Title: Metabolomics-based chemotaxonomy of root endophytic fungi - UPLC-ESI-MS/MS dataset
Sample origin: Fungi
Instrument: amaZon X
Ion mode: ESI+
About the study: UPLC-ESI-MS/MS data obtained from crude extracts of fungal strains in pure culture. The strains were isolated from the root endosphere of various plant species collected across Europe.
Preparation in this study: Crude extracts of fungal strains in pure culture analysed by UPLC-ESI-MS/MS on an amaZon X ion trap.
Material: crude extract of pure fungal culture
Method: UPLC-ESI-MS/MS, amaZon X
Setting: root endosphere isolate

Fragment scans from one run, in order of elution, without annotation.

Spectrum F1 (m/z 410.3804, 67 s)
x: [134.1106,162.0867,190.0486,191.0191,283.1483,284.1782,288.2532,289.0397]
relInt: [10,27,63,7,100,21,3,23]

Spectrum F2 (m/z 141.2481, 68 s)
x: [101.9156]
relInt: [100]

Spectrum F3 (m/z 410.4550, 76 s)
x: [134.1359,162.0762,190.0556,191.0339,283.1433,284.1353,289.0605]
relInt: [8,24,55,9,100,17,20]

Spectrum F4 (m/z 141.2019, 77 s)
x: [111.0200,120.9901,122.0197,129.9683]
relInt: [87,77,26,100]

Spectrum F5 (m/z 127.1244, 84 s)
x: [107.1136]
relInt: [100]

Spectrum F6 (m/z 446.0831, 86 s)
x: [220.9856,230.9704,233.0202,249.0030,249.9322,251.0088,252.0433,267.9618,314.0059,323.0184,324.0317,336.0353,339.9781,346.0068,352.9911,354.0247,355.0202,364.0195,365.0640,371.0177,373.9767,380.9719,381.9893,399.0147,400.0154,401.0819,428.0803,428.9509]
relInt: [31,21,42,20,37,42,21,26,23,30,28,47,23,26,52,79,27,100,34,23,25,70,48,36,52,20,28,20]

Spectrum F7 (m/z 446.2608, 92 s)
x: [221.9825,232.9118,234.9346,248.9655,249.9834,250.9603,251.9159,314.0019,323.9454,324.9302,335.0048,335.9963,339.0034,342.0651,346.0142,352.9639,354.0121,355.0184,362.9513,363.9853,365.0599,381.0033,381.9795,383.0292,398.8880,400.0283,401.0154,427.9358]
relInt: [25,34,28,33,34,31,31,30,27,25,28,67,27,28,39,48,63,38,24,100,22,73,34,24,22,55,30,29]

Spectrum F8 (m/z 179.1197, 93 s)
x: [105.0028,107.1398,109.0504,123.0865,133.0317,151.0731,152.0840,158.9281,161.0283,176.9439]
relInt: [7,4,8,10,45,26,4,100,25,4]

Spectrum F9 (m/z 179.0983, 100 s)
x: [133.0381,151.0712,158.9220,159.9121,161.0170,176.8729]
relInt: [14,7,100,7,6,4]

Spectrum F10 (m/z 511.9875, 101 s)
x: [394.9371,431.0157,432.9469,439.9810,447.0579,447.9875,448.4911,449.0057,450.0420,451.0460,493.9216,494.4234]
relInt: [3,4,3,3,5,18,4,100,21,6,4,4]

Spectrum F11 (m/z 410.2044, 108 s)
x: [134.0770,162.0670,163.0963,190.0589,191.0805,251.9646,283.1489,284.1449,287.1265,289.0676,347.0938]
relInt: [9,34,5,79,7,6,100,22,4,23,8]

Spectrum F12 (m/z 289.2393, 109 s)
x: [100.0503,122.9909,134.0748,135.1167,141.0787,142.0218,158.9969,171.1049,177.1393,187.0468,197.1656,198.1187,202.1674,217.0219,217.9938,226.9904,230.0250,230.1860,243.2022,246.9265,258.2093,259.0815,261.1411,262.0798,269.1299,270.0530,271.0739,287.1785]
relInt: [14,4,43,5,4,6,9,5,11,4,4,16,15,4,5,3,15,4,4,7,4,6,100,11,11,13,19,4]

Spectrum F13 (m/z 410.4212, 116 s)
x: [134.1615,162.0862,190.0471,191.0884,283.1514,284.1482,289.0688]
relInt: [9,29,60,6,100,21,19]

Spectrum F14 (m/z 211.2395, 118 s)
x: [101.1057,102.8687,117.0532,119.0796,123.1453,136.0768,149.1194,150.0624,151.0777,167.2085,168.9904,175.0839,177.0221,177.9902,179.0219,180.9046,181.0090,182.0845,183.0196,183.9280,190.9712,192.1285,193.0433]
relInt: [49,15,28,11,19,18,35,44,96,21,10,10,10,12,19,24,8,26,30,9,60,43,100]

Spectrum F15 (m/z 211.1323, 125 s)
x: [113.0108,127.1240,131.0304,133.0275,150.0536,151.1004,165.1468,173.0217,177.0163,178.9269,179.1527,182.8438,183.1917,189.8035,191.0475,192.0785,193.0634,194.0983]
relInt: [5,13,9,4,100,29,7,11,34,4,5,8,31,6,25,33,24,4]

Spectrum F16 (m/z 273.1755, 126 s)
x: [143.0729,144.0589,145.1016,161.0948,187.0738,189.1060,225.9424,252.9759,255.0847,256.1019]
relInt: [6,100,5,4,5,4,3,5,30,40]

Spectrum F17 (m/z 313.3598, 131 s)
x: [103.0839,109.0696,125.0782,134.1037,145.0974,151.0103,171.1158,182.0573,215.0562,215.2603,223.9104,225.0822,239.1561,249.2063,251.9443,257.0912,258.2732,268.2094,277.1737,283.2110,283.8648,285.1821,285.9908,293.1986,294.0740,295.1175,297.8641,299.1155]
relInt: [42,100,47,45,47,41,68,64,73,62,71,65,75,43,52,86,40,49,65,42,52,42,61,94,55,88,40,37]

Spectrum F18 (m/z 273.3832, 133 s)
x: [108.9919,114.1408,143.1117,144.0928,145.0593,194.0219,202.9862,203.9262,213.0682,227.9974,245.2473,253.9608,255.0815,256.1073,257.0807,257.9125,258.9545,269.1791]
relInt: [3,8,10,100,7,4,8,4,3,5,4,3,35,45,5,11,3,4]

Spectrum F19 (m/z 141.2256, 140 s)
x: [113.1404,114.0931,128.9593,136.1163]
relInt: [100,8,3,6]

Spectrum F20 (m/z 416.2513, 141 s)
x: [285.9656,286.9803,297.0965,298.0568,299.0139,302.1150,303.9641,307.3683,352.9971,355.1049,369.1645,370.0351,371.0420,388.0533,388.4803,388.8215,389.0464,389.4318,389.7459,390.0171,390.4413,390.8930,391.0876,391.2863,392.9161,393.3727,394.8262,396.9398]
relInt: [44,9,4,26,7,8,5,4,5,9,4,100,32,72,81,47,34,43,24,22,6,9,4,5,7,5,4,4]

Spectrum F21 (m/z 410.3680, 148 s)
x: [134.0921,162.1018,163.0986,190.0342,191.0677,251.9438,283.1456,284.1381,288.8271,289.1099,346.0249,347.1059,391.1437]
relInt: [9,37,6,67,13,4,100,23,15,19,4,7,3]

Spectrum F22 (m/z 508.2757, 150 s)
x: [311.9794,330.0079,331.0226,331.9998,348.0823,349.0519,350.0225,351.0357,366.1060,417.9969,444.1087,445.2007,445.9266,447.1006,454.0549,461.9822,463.1844,464.0640,472.0705,478.8878,490.0443,491.0254,491.1902,492.0960]
relInt: [4,3,24,7,7,29,16,5,4,3,6,5,4,3,7,6,6,5,15,3,100,22,6,5]

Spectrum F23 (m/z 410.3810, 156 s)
x: [134.1177,162.1037,163.0528,190.0697,191.0541,251.9613,283.1516,284.1575,289.0410,346.0513,347.0913,383.2402]
relInt: [7,35,4,64,10,7,100,19,26,3,8,4]

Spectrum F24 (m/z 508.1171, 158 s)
x: [331.0157,332.0914,333.0223,349.0623,365.9122,410.0256,424.0492,444.0226,444.9278,446.0168,447.1127,450.1928,450.7856,452.0099,458.9998,460.8158,461.4905,465.0524,470.8808,472.0396,475.9361,478.2498,481.1252,482.7605,486.3274,489.0215,490.0282,491.0609]
relInt: [15,17,15,58,14,29,21,21,18,35,14,29,22,16,15,16,14,14,16,36,23,31,23,15,20,27,100,72]

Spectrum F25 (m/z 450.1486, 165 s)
x: [233.9471,251.9569,288.0211,300.9750,312.0108,322.9922,327.0484,330.9848,354.9889,356.9780,358.0048,372.0345,375.0571,384.9831,386.0097,387.0870,401.9684,402.9368,404.0361,405.0399,406.1765,413.0194,414.0569,416.8866,421.9380,431.0397,431.9689,447.4292]
relInt: [65,38,37,42,37,46,43,37,42,57,40,42,67,67,99,43,43,87,100,40,47,57,60,39,50,58,48,40]

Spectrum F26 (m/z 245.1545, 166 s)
x: [120.0888,121.0841,124.9848,131.1068,137.0530,144.0402,145.0838,155.0702,161.0662,170.0525,172.0087,172.9638,179.0848,181.0414,186.8362,197.2126,199.1267,200.1342,203.0253,209.1428,212.0374,215.0438,217.0970,222.8849,225.1169,226.2017,227.1070,228.1244]
relInt: [66,11,18,19,11,18,11,16,13,15,14,18,11,13,10,12,31,27,18,18,13,17,100,18,30,26,60,26]

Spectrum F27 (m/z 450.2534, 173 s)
x: [223.9876,286.8945,300.0105,320.8951,323.8805,330.0533,346.8464,351.0549,368.3963,378.9631,386.9674,389.1064,393.1402,403.9202,405.0941,408.4599,414.0843,414.8115,415.1566,420.0990,422.0317,427.0755,427.7420,431.1821,432.0374,434.1014,434.8709,436.9445]
relInt: [20,26,29,34,17,23,32,17,17,22,21,19,23,20,17,27,21,40,36,46,27,23,22,36,100,20,27,17]

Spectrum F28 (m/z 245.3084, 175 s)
x: [104.9907,109.0851,119.0844,120.1521,131.0710,143.9890,151.0531,153.1367,163.1331,165.1157,172.9386,180.8334,184.8999,186.8343,189.1364,199.1647,200.2093,203.9654,206.1469,213.0910,217.0852,221.9014,222.7485,224.9518,227.0510,227.8656,228.1825,230.0533]
relInt: [26,15,30,100,17,14,30,28,20,13,23,17,25,17,20,13,19,15,29,24,96,43,16,27,25,23,18,14]

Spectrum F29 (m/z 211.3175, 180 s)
x: [119.0845,123.0229,133.0832,136.0839,138.0225,151.1383,155.1463,167.0567,173.0538,175.0605,176.9997,178.8969,179.9283,181.0287,183.0446,184.0845,189.8652,191.1140,191.8272,191.9931,193.0196,194.1152,194.9906,197.0218]
relInt: [27,34,15,20,9,29,16,90,38,19,35,88,47,36,54,20,16,100,86,12,40,16,21,14]

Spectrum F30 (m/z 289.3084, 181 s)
x: [125.1156,134.0790,141.0377,145.1781,159.1113,159.9541,176.9874,187.1284,198.0376,202.1154,204.0704,208.9282,219.1786,223.0219,223.9288,227.2412,230.0749,239.9291,243.1017,246.0531,261.1407,266.8849,268.8653,269.1704,269.9151,270.1094,271.1073,272.1124]
relInt: [6,35,5,4,7,6,14,5,18,21,4,4,4,4,5,3,16,8,5,5,100,18,3,6,5,5,24,5]
